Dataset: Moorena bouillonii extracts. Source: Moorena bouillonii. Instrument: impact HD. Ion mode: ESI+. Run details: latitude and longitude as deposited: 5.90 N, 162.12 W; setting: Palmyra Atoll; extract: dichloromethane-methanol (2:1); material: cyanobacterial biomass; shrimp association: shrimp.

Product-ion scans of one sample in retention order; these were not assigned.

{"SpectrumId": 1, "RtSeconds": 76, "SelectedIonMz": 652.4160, "MZ": [652.4149, 479.2690, 352.1642, 225.0563, 210.1321, 243.0697, 650.3865, 370.1764, 480.2712, 634.4009, 232.1141, 623.2457, 635.4125, 156.1154, 353.1626, 368.1420, 312.1671, 184.0213], "rel_int": [100, 32, 24, 22, 19, 16, 15, 14, 8, 7, 6, 5, 5, 5, 4, 4, 4, 4]}

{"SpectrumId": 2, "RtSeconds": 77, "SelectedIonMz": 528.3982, "MZ": [100.0828, 228.1429, 200.1460, 156.1156, 229.1464, 201.1493, 101.0863, 157.1194, 301.2357, 146.0949, 202.1521], "rel_int": [100, 85, 79, 32, 12, 12, 7, 4, 3, 1, 1]}

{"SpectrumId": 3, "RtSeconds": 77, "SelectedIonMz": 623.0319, "MZ": [623.0323, 540.0044, 477.9854, 558.0153, 475.9902, 393.9640, 455.9826, 415.9662, 413.9707, 331.9447, 541.0079, 351.9511, 289.9312, 457.9787, 353.9459, 269.9240, 373.9557, 287.9342], "rel_int": [100, 89, 34, 28, 22, 18, 17, 13, 13, 10, 10, 7, 6, 6, 5, 4, 4, 4]}

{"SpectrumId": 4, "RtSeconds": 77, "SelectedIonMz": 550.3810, "MZ": [550.3807, 250.1267, 168.0783, 268.1385, 141.0278, 395.2444, 184.0228, 196.0753, 450.3258, 251.1298, 156.1160, 228.1425, 178.0628, 396.2478, 171.9849, 200.1459, 100.0826, 451.3304], "rel_int": [100, 46, 31, 31, 26, 25, 17, 14, 12, 7, 7, 7, 6, 6, 5, 5, 4, 4]}

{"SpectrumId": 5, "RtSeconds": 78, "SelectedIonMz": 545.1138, "MZ": [184.0228, 171.9851, 355.0327, 166.0104, 337.0209, 189.9967, 185.0260, 153.9727, 356.0356, 250.1269, 186.0199, 109.0723, 168.0789, 357.0291, 141.0276, 172.9886, 545.1132, 275.0158], "rel_int": [100, 37, 33, 29, 14, 10, 8, 7, 6, 5, 4, 4, 4, 4, 3, 3, 3, 3]}

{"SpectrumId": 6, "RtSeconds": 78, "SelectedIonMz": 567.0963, "MZ": [531.1204, 567.0948, 402.1279, 565.0823, 532.1234, 436.0908, 360.1156, 438.0933, 533.1198, 403.1304, 487.1290, 377.0157, 394.0803, 445.1183, 437.0928, 184.0223, 319.0069, 248.0208], "rel_int": [100, 63, 44, 40, 26, 22, 16, 9, 9, 9, 9, 7, 7, 6, 5, 4, 4, 4]}

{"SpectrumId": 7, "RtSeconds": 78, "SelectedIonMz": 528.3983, "MZ": [100.0827, 228.1429, 200.1458, 156.1156, 229.1463, 201.1490, 101.0860, 157.1191, 301.2376, 146.0938, 230.1493], "rel_int": [100, 81, 78, 30, 12, 11, 7, 4, 3, 1, 1]}

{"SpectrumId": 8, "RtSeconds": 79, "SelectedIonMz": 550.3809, "MZ": [550.3807, 250.1263, 168.0779, 141.0280, 268.1382, 395.2436, 196.0753, 184.0227, 450.3249, 156.1160, 228.1438, 178.0628, 251.1301, 100.0826, 396.2476, 269.1421, 200.1456, 295.1870], "rel_int": [100, 51, 34, 33, 31, 26, 15, 14, 13, 8, 8, 7, 7, 6, 6, 5, 5, 4]}

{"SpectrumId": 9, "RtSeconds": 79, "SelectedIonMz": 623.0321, "MZ": [623.0317, 540.0040, 477.9853, 558.0143, 475.9893, 393.9637, 455.9828, 415.9665, 413.9708, 541.0065, 331.9443, 351.9518, 289.9313, 457.9779, 353.9478, 478.9859], "rel_int": [100, 80, 33, 26, 19, 18, 15, 11, 10, 10, 9, 7, 6, 5, 4, 4]}

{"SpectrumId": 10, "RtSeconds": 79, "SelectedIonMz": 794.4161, "MZ": [503.2831, 292.1211, 504.2860, 406.2269, 293.1244, 309.1705, 505.2888, 407.2301, 233.1123, 310.1331, 261.1090, 134.0710, 282.1364, 195.0943, 310.1720, 126.0287, 485.2710, 358.1674], "rel_int": [100, 54, 29, 12, 11, 7, 6, 3, 3, 3, 3, 2, 2, 2, 2, 2, 2, 2]}

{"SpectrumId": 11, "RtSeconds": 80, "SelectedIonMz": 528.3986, "MZ": [100.0828, 228.1428, 200.1458, 156.1154, 229.1463, 201.1494, 101.0864, 157.1187, 301.2368, 146.0941, 230.1486], "rel_int": [100, 80, 75, 32, 11, 10, 8, 3, 3, 1, 1]}

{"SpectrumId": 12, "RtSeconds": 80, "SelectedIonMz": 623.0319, "MZ": [623.0320, 540.0040, 477.9854, 558.0154, 393.9632, 475.9895, 455.9824, 415.9666, 413.9698, 541.0057, 331.9437, 351.9516, 289.9310, 457.9791, 353.9465, 291.9274, 478.9854], "rel_int": [100, 87, 34, 31, 21, 19, 17, 13, 13, 10, 9, 7, 6, 6, 5, 4, 4]}

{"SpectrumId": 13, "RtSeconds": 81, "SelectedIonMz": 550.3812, "MZ": [550.3807, 250.1264, 141.0279, 268.1384, 168.0779, 395.2455, 196.0759, 450.3258, 156.1151, 184.0226, 228.1428, 178.0638, 251.1305, 200.1450, 396.2487, 100.0826, 269.1422, 171.9848], "rel_int": [100, 49, 31, 30, 27, 25, 13, 11, 10, 10, 9, 8, 6, 6, 6, 5, 4, 4]}

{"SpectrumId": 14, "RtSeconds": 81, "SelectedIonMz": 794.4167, "MZ": [503.2832, 292.1214, 504.2868, 406.2276, 293.1247, 309.1698, 505.2898, 233.1120, 195.0931, 261.1102, 310.1318, 407.2292, 134.0716, 126.0301, 485.2731, 146.0945, 358.1664, 310.1725], "rel_int": [100, 57, 28, 11, 11, 6, 5, 3, 3, 3, 2, 2, 2, 2, 2, 2, 2, 2]}

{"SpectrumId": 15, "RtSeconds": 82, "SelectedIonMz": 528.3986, "MZ": [100.0829, 228.1430, 200.1460, 156.1158, 229.1465, 201.1492, 101.0863, 157.1195, 301.2373, 230.1483], "rel_int": [100, 87, 75, 31, 11, 10, 8, 3, 3, 1]}

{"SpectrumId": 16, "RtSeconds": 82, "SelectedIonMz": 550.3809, "MZ": [550.3809, 250.1266, 268.1384, 168.0786, 141.0277, 395.2451, 196.0758, 450.3252, 228.1428, 156.1158, 178.0635, 251.1297, 396.2473, 200.1460, 100.0825, 269.1404, 295.1877, 169.0802], "rel_int": [100, 48, 32, 31, 27, 25, 16, 13, 9, 8, 8, 6, 6, 6, 5, 5, 4, 3]}

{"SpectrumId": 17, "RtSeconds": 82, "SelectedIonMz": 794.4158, "MZ": [503.2832, 292.1210, 504.2874, 293.1244, 406.2261, 309.1693, 505.2875, 407.2315, 310.1318, 233.1127, 261.1097, 485.2718, 282.1354, 134.0722, 136.0515, 195.0935, 126.0286, 310.1730], "rel_int": [100, 60, 30, 13, 11, 6, 5, 3, 3, 2, 2, 2, 2, 2, 2, 2, 2, 1]}

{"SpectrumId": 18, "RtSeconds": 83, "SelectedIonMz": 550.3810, "MZ": [550.3805, 250.1264, 168.0779, 268.1380, 141.0278, 395.2445, 196.0753, 450.3250, 178.0630, 156.1156, 251.1292, 228.1427, 200.1460, 295.1869, 396.2477, 100.0829, 269.1407, 451.3294], "rel_int": [100, 57, 39, 37, 36, 24, 18, 13, 8, 8, 8, 7, 7, 6, 6, 6, 5, 5]}

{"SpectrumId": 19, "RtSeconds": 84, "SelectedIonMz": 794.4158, "MZ": [503.2829, 292.1211, 504.2866, 406.2279, 293.1239, 309.1693, 505.2917, 261.1078, 233.1113, 407.2291, 126.0297, 136.0504, 310.1298, 146.0947, 485.2759, 195.0932, 167.0964, 294.1268], "rel_int": [100, 56, 31, 12, 12, 7, 6, 5, 4, 3, 2, 2, 2, 2, 2, 2, 2, 2]}

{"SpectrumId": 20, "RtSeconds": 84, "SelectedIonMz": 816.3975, "MZ": [816.3997, 545.2502, 444.1893, 622.0475, 513.2755, 416.6799, 813.8946, 377.1270, 458.3122, 525.2740, 788.4173], "rel_int": [100, 3, 1, 1, 1, 1, 1, 1, 1, 1, 1]}

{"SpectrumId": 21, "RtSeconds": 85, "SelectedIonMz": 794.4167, "MZ": [503.2822, 292.1213, 504.2862, 406.2261, 293.1238, 309.1702, 505.2875, 310.1311, 233.1118, 407.2318, 261.1099, 729.9374, 136.0503, 134.0714, 195.0920, 711.9247, 485.2684, 376.1775], "rel_int": [100, 64, 32, 13, 12, 11, 4, 4, 4, 3, 3, 3, 2, 2, 2, 2, 2, 2]}

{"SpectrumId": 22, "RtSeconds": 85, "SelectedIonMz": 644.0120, "MZ": [422.1115, 611.1256, 612.1292, 644.0134, 228.1453, 424.1067, 423.1150, 312.1683, 100.0817, 551.1084, 602.0198, 613.1277, 200.1468, 212.0575, 346.1732, 156.1160, 210.1363, 314.0366], "rel_int": [100, 59, 15, 13, 12, 11, 11, 10, 9, 8, 8, 8, 8, 7, 6, 5, 4, 4]}

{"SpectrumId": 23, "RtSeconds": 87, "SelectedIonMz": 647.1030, "MZ": [422.1101, 611.1254, 613.1224, 424.1065, 612.1290, 423.1123, 647.1018, 551.1012, 211.9803, 425.1111, 363.0353, 614.1264, 386.1348, 234.0416, 553.1054, 400.0515, 212.0551, 100.0839], "rel_int": [100, 82, 35, 34, 22, 21, 21, 9, 9, 6, 5, 5, 5, 4, 4, 4, 3, 3]}

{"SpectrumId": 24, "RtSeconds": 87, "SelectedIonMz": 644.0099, "MZ": [422.1093, 611.1238, 612.1285, 551.1024, 424.1091, 423.1142, 211.9805, 613.1244, 644.0161, 296.0495, 184.0217, 212.0563, 314.0386, 363.0426, 245.9596, 234.0418, 400.0545, 166.0102], "rel_int": [100, 78, 14, 14, 13, 13, 9, 9, 7, 6, 6, 4, 4, 4, 3, 3, 2, 2]}

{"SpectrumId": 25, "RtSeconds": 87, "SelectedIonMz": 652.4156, "MZ": [424.1091, 613.1223, 652.4142, 422.1105, 611.1251, 614.1255, 423.1139, 649.0992, 479.2664, 425.1114, 612.1287, 352.1645, 650.3955, 370.1751, 650.1025, 243.0673, 210.1312, 225.0564], "rel_int": [100, 86, 76, 66, 38, 32, 26, 26, 25, 24, 22, 21, 18, 18, 16, 16, 16, 14]}

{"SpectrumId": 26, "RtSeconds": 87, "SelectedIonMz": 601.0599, "MZ": [565.0832, 567.0793, 566.0853, 436.0904, 568.0839, 438.0880, 601.0588, 394.0792, 184.0226, 437.0947, 377.0171, 569.0811, 521.0922, 479.0796, 355.0312, 581.0701, 395.0800, 396.0771], "rel_int": [100, 41, 29, 22, 9, 7, 6, 6, 5, 4, 4, 3, 3, 3, 3, 2, 2, 2]}

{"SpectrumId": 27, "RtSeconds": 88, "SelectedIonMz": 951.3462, "MZ": [100.0828, 951.3467, 915.3702, 212.0557, 916.3735, 917.3691, 184.0224, 101.0854, 516.2348, 704.2966, 85.0570, 918.3783, 213.0569, 387.2469, 345.2337, 740.2787, 439.0291, 166.0103], "rel_int": [100, 48, 26, 20, 11, 10, 7, 6, 6, 5, 4, 4, 3, 3, 3, 3, 3, 3]}

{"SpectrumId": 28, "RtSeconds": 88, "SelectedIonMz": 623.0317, "MZ": [623.0319, 540.0043, 184.0228, 212.0565, 477.9854, 558.0148, 475.9899, 393.9633, 455.9824, 413.9705, 166.0100, 415.9662, 331.9442, 541.0071, 189.9972, 289.9312, 351.9503, 457.9793], "rel_int": [100, 86, 43, 39, 35, 30, 21, 21, 17, 13, 13, 11, 11, 10, 9, 7, 7, 6]}

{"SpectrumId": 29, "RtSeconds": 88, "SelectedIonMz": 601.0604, "MZ": [565.0826, 567.0801, 566.0847, 436.0904, 568.0818, 438.0879, 394.0782, 601.0580, 437.0934, 184.0225, 355.0327, 377.0166, 521.0914, 479.0786, 396.0757, 171.9853, 439.0920, 569.0799], "rel_int": [100, 41, 28, 21, 7, 7, 7, 5, 5, 4, 4, 4, 3, 3, 2, 2, 2, 2]}

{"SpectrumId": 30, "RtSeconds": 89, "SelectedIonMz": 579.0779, "MZ": [184.0225, 355.0324, 171.9851, 166.0102, 337.0217, 185.0263, 189.9980, 153.9730, 356.0353, 579.0780, 107.0574, 543.1002, 275.0169, 357.0301, 186.0207, 172.9882, 167.0135, 319.0096], "rel_int": [100, 50, 43, 26, 19, 11, 9, 8, 7, 5, 5, 4, 3, 3, 3, 3, 3, 3]}

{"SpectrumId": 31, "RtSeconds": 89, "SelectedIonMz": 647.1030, "MZ": [422.1108, 611.1253, 613.1223, 424.1070, 612.1281, 647.1018, 423.1142, 211.9801, 551.1040, 425.1122, 400.0527, 614.1244, 552.1044, 386.1326, 363.0358, 184.0245, 212.0561, 234.0403], "rel_int": [100, 81, 32, 28, 25, 22, 19, 10, 9, 6, 5, 5, 4, 4, 4, 3, 3, 2]}

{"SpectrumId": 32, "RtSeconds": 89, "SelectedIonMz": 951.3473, "MZ": [100.0830, 951.3481, 915.3693, 212.0567, 916.3724, 184.0219, 917.3718, 101.0866, 918.3672, 704.3008, 516.2342, 345.2302, 740.2787, 166.0106, 742.2762, 213.0599, 327.2175, 85.0568], "rel_int": [100, 42, 24, 22, 12, 12, 11, 7, 5, 4, 4, 3, 3, 2, 2, 2, 2, 2]}

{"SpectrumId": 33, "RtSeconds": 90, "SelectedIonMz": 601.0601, "MZ": [565.0825, 567.0801, 566.0856, 436.0904, 394.0778, 438.0876, 568.0829, 184.0222, 437.0938, 601.0604, 355.0330, 377.0161, 521.0918, 171.9852, 479.0800, 396.0766, 569.0790, 581.0726], "rel_int": [100, 39, 28, 24, 8, 8, 7, 6, 5, 5, 4, 4, 3, 3, 3, 2, 2, 2]}

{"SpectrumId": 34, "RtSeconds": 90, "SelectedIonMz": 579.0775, "MZ": [184.0226, 355.0323, 171.9853, 166.0103, 337.0210, 189.9977, 185.0257, 153.9730, 356.0356, 107.0571, 579.0778, 357.0295, 543.0993, 186.0195, 338.0239, 172.9877, 207.0155, 167.0138], "rel_int": [100, 46, 41, 26, 20, 10, 10, 9, 8, 5, 4, 4, 4, 4, 3, 3, 3, 3]}

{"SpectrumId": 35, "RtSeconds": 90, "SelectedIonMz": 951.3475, "MZ": [100.0828, 951.3465, 915.3703, 212.0558, 917.3689, 916.3745, 184.0220, 101.0861, 918.3722, 516.2344, 704.2955, 213.0620, 345.2288, 327.2206, 565.0776, 601.0630, 740.2742, 742.2740], "rel_int": [100, 37, 24, 19, 11, 10, 8, 5, 5, 5, 4, 3, 3, 3, 2, 2, 2, 2]}

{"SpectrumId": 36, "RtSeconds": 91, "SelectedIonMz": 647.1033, "MZ": [422.1100, 611.1248, 613.1246, 424.1059, 612.1276, 647.1020, 423.1111, 551.1039, 211.9795, 614.1279, 400.0546, 425.1137, 184.0229, 363.0365, 479.2693, 552.1075, 553.1050, 234.0407], "rel_int": [100, 92, 40, 37, 29, 24, 21, 12, 11, 7, 6, 6, 6, 5, 5, 3, 3, 3]}

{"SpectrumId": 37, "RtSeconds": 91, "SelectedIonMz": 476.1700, "MZ": [184.0225, 100.0829, 166.0099, 212.0559, 185.0251, 186.0201, 167.0121, 213.0586, 101.0857, 214.0521, 168.0063, 85.0572, 107.0583], "rel_int": [100, 53, 37, 27, 10, 5, 5, 3, 3, 2, 2, 1, 1]}

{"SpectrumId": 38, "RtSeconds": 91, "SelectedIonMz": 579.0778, "MZ": [184.0227, 355.0327, 171.9852, 166.0106, 337.0211, 189.9975, 185.0256, 153.9727, 356.0354, 107.0571, 579.0767, 357.0313, 186.0196, 543.0994, 338.0243, 172.9881, 275.0174, 167.0137], "rel_int": [100, 42, 40, 29, 18, 10, 10, 8, 6, 5, 4, 4, 3, 3, 3, 3, 3, 3]}

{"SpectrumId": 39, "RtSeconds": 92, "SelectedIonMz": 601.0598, "MZ": [565.0824, 567.0803, 566.0847, 436.0902, 438.0883, 394.0783, 568.0833, 184.0229, 437.0933, 355.0326, 601.0598, 521.0925, 377.0160, 171.9849, 396.0759, 479.0799, 581.0713, 569.0800], "rel_int": [100, 41, 27, 21, 8, 7, 7, 6, 5, 5, 5, 3, 3, 3, 2, 2, 2, 2]}

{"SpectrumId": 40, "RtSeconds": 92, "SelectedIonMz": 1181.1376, "MZ": [601.0598, 565.0829, 603.0574, 567.0805, 602.0627, 566.0855, 604.0600, 605.0559, 568.0842, 581.0771, 569.0795, 606.0597, 583.0748, 582.0772, 579.0756, 607.0572, 355.0336], "rel_int": [100, 92, 72, 37, 28, 25, 19, 15, 10, 4, 3, 3, 2, 2, 1, 1, 1]}

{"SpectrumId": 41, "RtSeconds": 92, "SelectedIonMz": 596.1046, "MZ": [565.0826, 184.0226, 355.0328, 171.9853, 436.0902, 337.0214, 579.0771, 166.0105, 581.0740, 356.0350, 394.0783, 543.0984, 185.0260, 189.9975, 357.0297, 580.0787, 521.0920, 107.0569], "rel_int": [100, 66, 59, 30, 25, 20, 17, 17, 16, 11, 8, 7, 6, 6, 6, 4, 4, 4]}

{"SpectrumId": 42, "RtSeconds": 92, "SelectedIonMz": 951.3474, "MZ": [100.0828, 951.3476, 915.3708, 212.0562, 917.3696, 916.3764, 565.0826, 184.0221, 516.2353, 704.2988, 101.0864, 918.3741, 213.0594, 345.2317, 601.0565, 603.0571, 891.3229, 893.3326], "rel_int": [100, 41, 23, 19, 13, 10, 7, 6, 6, 5, 4, 4, 4, 4, 4, 3, 2, 2]}

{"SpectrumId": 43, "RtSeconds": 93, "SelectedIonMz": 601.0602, "MZ": [565.0829, 567.0807, 566.0852, 436.0907, 438.0879, 394.0780, 568.0825, 184.0230, 437.0938, 355.0331, 377.0162, 601.0602, 521.0904, 479.0802, 171.9846, 396.0764, 569.0798, 319.0093], "rel_int": [100, 39, 26, 26, 8, 8, 7, 6, 6, 5, 4, 4, 3, 3, 3, 3, 2, 2]}

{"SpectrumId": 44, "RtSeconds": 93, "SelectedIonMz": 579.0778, "MZ": [184.0228, 355.0326, 171.9852, 166.0103, 337.0215, 185.0260, 189.9973, 153.9729, 356.0351, 579.0774, 107.0570, 186.0194, 543.0991, 357.0305, 338.0247, 275.0171, 172.9881, 319.0089], "rel_int": [100, 45, 40, 27, 19, 9, 9, 8, 7, 5, 4, 4, 4, 3, 3, 3, 3, 3]}

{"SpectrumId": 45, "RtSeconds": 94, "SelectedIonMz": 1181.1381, "MZ": [565.0826, 601.0610, 603.0580, 567.0798, 602.0634, 566.0862, 604.0595, 605.0547, 568.0835, 581.0750, 569.0825, 606.0569, 583.0718, 579.0778, 582.0786, 607.0487], "rel_int": [100, 97, 74, 42, 26, 26, 17, 16, 10, 5, 4, 3, 2, 2, 2, 2]}

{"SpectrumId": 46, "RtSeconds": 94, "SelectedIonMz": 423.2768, "MZ": [423.2763, 323.2202, 324.2238, 114.1005, 325.2238, 250.1255, 196.1123, 351.2220, 168.0791], "rel_int": [100, 83, 18, 3, 2, 1, 1, 1, 1]}

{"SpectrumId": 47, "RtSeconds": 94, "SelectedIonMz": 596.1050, "MZ": [565.0828, 184.0227, 355.0328, 171.9854, 436.0914, 579.0781, 166.0102, 337.0215, 581.0734, 356.0365, 394.0778, 543.0993, 189.9971, 185.0251, 153.9731, 357.0291, 580.0781, 521.0905], "rel_int": [100, 59, 53, 29, 25, 17, 17, 16, 12, 9, 7, 6, 6, 5, 5, 5, 4, 4]}

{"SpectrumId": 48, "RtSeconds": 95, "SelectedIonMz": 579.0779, "MZ": [184.0227, 355.0326, 171.9852, 166.0103, 337.0213, 185.0256, 189.9972, 153.9729, 356.0356, 107.0566, 579.0771, 186.0197, 357.0289, 338.0243, 543.0994, 207.0159, 167.0125, 172.9884], "rel_int": [100, 42, 41, 28, 17, 10, 10, 8, 6, 5, 4, 4, 3, 3, 3, 3, 3, 3]}

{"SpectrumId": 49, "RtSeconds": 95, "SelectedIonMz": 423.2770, "MZ": [423.2770, 323.2203, 324.2236, 114.1003, 196.1134, 325.2284, 250.1258, 265.1391, 224.1104], "rel_int": [100, 92, 18, 2, 2, 2, 1, 1, 1]}

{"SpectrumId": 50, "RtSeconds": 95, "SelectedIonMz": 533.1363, "MZ": [533.1357, 404.1433, 362.1315, 405.1475, 489.1443, 447.1314, 363.1344, 377.0150, 406.1404, 248.0202, 363.0002, 490.1482, 319.0080, 364.1295, 206.0066, 431.1541, 420.1196, 184.0208], "rel_int": [100, 56, 24, 14, 10, 6, 5, 5, 3, 3, 3, 2, 2, 2, 2, 2, 1, 1]}

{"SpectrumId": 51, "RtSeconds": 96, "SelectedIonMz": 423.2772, "MZ": [423.2768, 323.2202, 324.2234, 325.2260, 250.1281, 196.1107, 261.1799, 114.0997, 100.0824, 224.1064, 168.0790], "rel_int": [100, 94, 17, 2, 2, 1, 1, 1, 1, 1, 1]}

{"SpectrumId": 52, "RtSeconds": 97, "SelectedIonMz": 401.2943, "MZ": [100.0828, 200.1460, 228.1426, 101.0861, 201.1491, 229.1466], "rel_int": [100, 45, 29, 8, 5, 4]}

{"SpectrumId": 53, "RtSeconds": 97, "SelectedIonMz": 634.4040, "MZ": [634.4037, 225.0565, 352.1649, 479.2684, 262.1273, 210.1307, 250.1274, 395.2439, 353.1675, 268.1382, 240.1431, 232.1151, 480.2711, 168.0775, 226.0600, 141.0274, 534.3513, 632.3902], "rel_int": [100, 30, 29, 20, 13, 13, 8, 7, 6, 6, 5, 5, 4, 3, 3, 3, 3, 3]}

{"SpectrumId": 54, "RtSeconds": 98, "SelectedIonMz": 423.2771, "MZ": [423.2768, 323.2199, 324.2241, 196.1119, 325.2247, 250.1262, 261.1800, 265.1375, 141.0278, 224.1098, 100.0832], "rel_int": [100, 88, 16, 2, 2, 2, 2, 1, 1, 1, 1]}

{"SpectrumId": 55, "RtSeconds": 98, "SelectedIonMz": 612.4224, "MZ": [228.1431, 100.0828, 200.1457, 240.1440, 312.1693, 229.1458, 185.0615, 201.1485, 156.1159, 116.0436, 84.9970, 385.2619, 157.0633, 101.0860, 210.1306, 241.1468, 313.1729, 284.1714], "rel_int": [100, 69, 67, 34, 23, 15, 11, 10, 8, 8, 8, 8, 7, 5, 5, 5, 5, 4]}

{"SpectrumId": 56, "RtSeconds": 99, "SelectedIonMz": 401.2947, "MZ": [100.0829, 200.1461, 228.1430, 101.0862, 201.1494, 229.1461], "rel_int": [100, 37, 27, 7, 5, 4]}

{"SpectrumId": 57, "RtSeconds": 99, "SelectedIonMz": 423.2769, "MZ": [423.2769, 323.2198, 324.2228, 114.1002, 325.2253, 250.1270, 196.1122, 100.0834], "rel_int": [100, 86, 16, 2, 2, 1, 1, 1]}

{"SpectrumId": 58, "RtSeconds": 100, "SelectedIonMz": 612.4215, "MZ": [228.1428, 200.1459, 100.0828, 240.1437, 229.1464, 201.1494, 116.0434, 312.1701, 385.2622, 241.1464, 101.0863, 185.0612, 156.1159, 157.0638, 84.9969, 210.1302, 146.0945, 386.2646], "rel_int": [100, 78, 72, 39, 14, 10, 8, 8, 8, 5, 5, 3, 3, 2, 2, 2, 2, 2]}

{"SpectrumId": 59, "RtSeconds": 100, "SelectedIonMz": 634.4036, "MZ": [634.4038, 262.1271, 250.1267, 240.1432, 268.1388, 395.2450, 168.0779, 141.0276, 534.3489, 537.3498, 225.0567, 116.0438, 263.1300, 196.0747, 352.1648, 228.1427, 479.2699, 538.3508], "rel_int": [100, 34, 17, 15, 12, 11, 9, 8, 6, 6, 6, 5, 5, 5, 4, 4, 3, 3]}

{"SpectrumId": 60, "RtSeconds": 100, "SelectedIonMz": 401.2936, "MZ": [100.0829, 200.1458, 228.1430, 101.0860, 201.1488, 229.1462, 115.9318], "rel_int": [100, 41, 26, 9, 6, 4, 3]}

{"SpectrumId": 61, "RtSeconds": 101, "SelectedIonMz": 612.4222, "MZ": [228.1429, 100.0829, 200.1462, 240.1440, 229.1466, 201.1489, 116.0433, 241.1466, 385.2631, 101.0865, 312.1696, 185.0609, 84.9978, 156.1165, 210.1320, 157.0636, 98.0307, 146.0945], "rel_int": [100, 80, 78, 38, 14, 12, 8, 7, 6, 5, 5, 3, 2, 2, 2, 2, 2, 1]}

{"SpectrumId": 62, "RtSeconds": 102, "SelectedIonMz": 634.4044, "MZ": [634.4037, 262.1269, 250.1264, 240.1436, 268.1388, 395.2451, 168.0779, 141.0279, 537.3473, 116.0435, 263.1304, 534.3502, 196.0753, 228.1427, 225.0566, 200.1463, 352.1635, 396.2487], "rel_int": [100, 37, 19, 16, 13, 13, 10, 9, 6, 6, 5, 5, 5, 4, 3, 3, 3, 3]}

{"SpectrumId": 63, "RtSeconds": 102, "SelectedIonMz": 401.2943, "MZ": [100.0827, 200.1459, 228.1427, 101.0863, 201.1493, 229.1454, 115.9323, 133.9443], "rel_int": [100, 43, 29, 8, 5, 3, 2, 1]}

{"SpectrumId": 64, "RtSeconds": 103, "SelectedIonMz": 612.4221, "MZ": [228.1432, 200.1460, 100.0829, 240.1437, 229.1464, 116.0435, 201.1499, 385.2628, 101.0860, 241.1487, 312.1707, 210.1310, 156.1157, 146.0936, 98.0301, 454.0997, 157.0646, 185.0608], "rel_int": [100, 76, 76, 40, 14, 10, 10, 6, 5, 5, 5, 3, 2, 2, 2, 2, 2, 2]}

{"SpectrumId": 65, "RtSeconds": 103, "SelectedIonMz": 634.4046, "MZ": [634.4039, 262.1274, 250.1273, 240.1438, 395.2445, 268.1382, 141.0282, 168.0779, 537.3483, 534.3492, 263.1307, 196.0761, 116.0435, 352.1649, 228.1435, 225.0578, 210.1313, 479.2710], "rel_int": [100, 36, 18, 17, 14, 12, 11, 9, 7, 7, 7, 6, 6, 4, 3, 3, 3, 3]}

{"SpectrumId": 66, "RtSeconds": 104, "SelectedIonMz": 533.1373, "MZ": [533.1381, 404.1441, 362.1327, 405.1476, 447.1307, 489.1365, 490.1432, 377.0247, 204.0837, 228.1419, 100.0830, 375.2069, 363.0060, 200.1478, 202.0912, 240.1517, 363.1356, 423.2868], "rel_int": [100, 56, 19, 18, 13, 11, 9, 8, 8, 7, 7, 6, 5, 5, 5, 5, 5, 5]}

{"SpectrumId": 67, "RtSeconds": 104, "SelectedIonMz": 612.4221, "MZ": [228.1428, 100.0827, 200.1461, 240.1437, 229.1463, 201.1489, 116.0431, 385.2627, 241.1474, 101.0858, 312.1669, 210.1326, 156.1160, 185.0600, 155.0472, 386.2631, 98.0314, 146.0944], "rel_int": [100, 81, 75, 42, 12, 9, 7, 7, 7, 6, 4, 3, 3, 3, 2, 2, 2, 1]}

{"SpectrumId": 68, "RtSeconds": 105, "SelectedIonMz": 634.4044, "MZ": [634.4040, 262.1275, 250.1266, 395.2438, 240.1445, 268.1383, 168.0780, 141.0284, 116.0430, 196.0757, 537.3499, 534.3502, 225.0576, 228.1427, 263.1294, 632.3854, 352.1660, 210.1313], "rel_int": [100, 38, 19, 14, 14, 13, 11, 9, 7, 6, 6, 6, 5, 5, 5, 4, 4, 3]}

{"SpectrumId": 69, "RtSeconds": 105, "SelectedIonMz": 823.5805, "MZ": [423.2769, 424.2807, 323.2214, 425.2856, 324.2261], "rel_int": [100, 24, 10, 4, 1]}

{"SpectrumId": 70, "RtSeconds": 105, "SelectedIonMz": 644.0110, "MZ": [228.1430, 100.0830, 200.1457, 156.1162, 644.0060, 346.1304, 611.1207, 240.1398, 385.2625, 229.1459, 210.1304, 602.0292, 622.0290, 191.0261, 219.0243, 118.9628, 424.2825, 201.1456], "rel_int": [100, 60, 43, 21, 17, 17, 15, 13, 10, 9, 8, 8, 8, 8, 7, 7, 7, 6]}

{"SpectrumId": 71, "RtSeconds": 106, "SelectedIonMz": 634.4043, "MZ": [634.4036, 262.1274, 250.1272, 240.1434, 168.0782, 268.1391, 395.2443, 141.0280, 632.3879, 263.1300, 116.0423, 196.0755, 537.3505, 228.1437, 225.0581, 534.3512, 352.1641, 210.1315], "rel_int": [100, 43, 22, 16, 16, 15, 14, 13, 8, 7, 7, 6, 5, 5, 5, 5, 4, 3]}

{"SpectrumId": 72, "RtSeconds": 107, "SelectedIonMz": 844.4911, "MZ": [357.1720, 444.1912, 844.4934, 571.2947, 274.1872, 484.2799, 313.2373, 182.0976, 156.0793, 405.1402, 401.2956, 213.1411, 359.1317, 180.0273, 485.2818, 572.2938, 120.0402, 486.3519], "rel_int": [100, 70, 47, 45, 45, 44, 36, 36, 33, 31, 31, 29, 24, 19, 19, 18, 18, 18]}

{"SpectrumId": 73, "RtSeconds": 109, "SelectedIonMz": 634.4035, "MZ": [634.4028, 632.3883, 262.1272, 378.1810, 250.1259, 210.1310, 240.1455, 268.1378, 225.0569, 395.2441, 260.1096, 505.2852, 168.0774, 352.1620, 263.1300, 196.0762, 379.1851, 534.3521], "rel_int": [100, 78, 37, 30, 24, 16, 14, 13, 13, 13, 12, 12, 12, 9, 9, 7, 7, 6]}

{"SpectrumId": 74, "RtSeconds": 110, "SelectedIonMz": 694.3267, "MZ": [694.3256, 662.2981, 663.3027, 664.2972, 576.2245, 608.2520, 609.2573, 665.2991, 577.2316, 634.3065, 455.1401, 437.1332, 241.0489, 485.1745, 487.1917, 666.3247, 215.0658, 401.1138], "rel_int": [100, 38, 17, 6, 5, 4, 2, 1, 1, 1, 1, 1, 1, 1, 1, 1, 1, 1]}
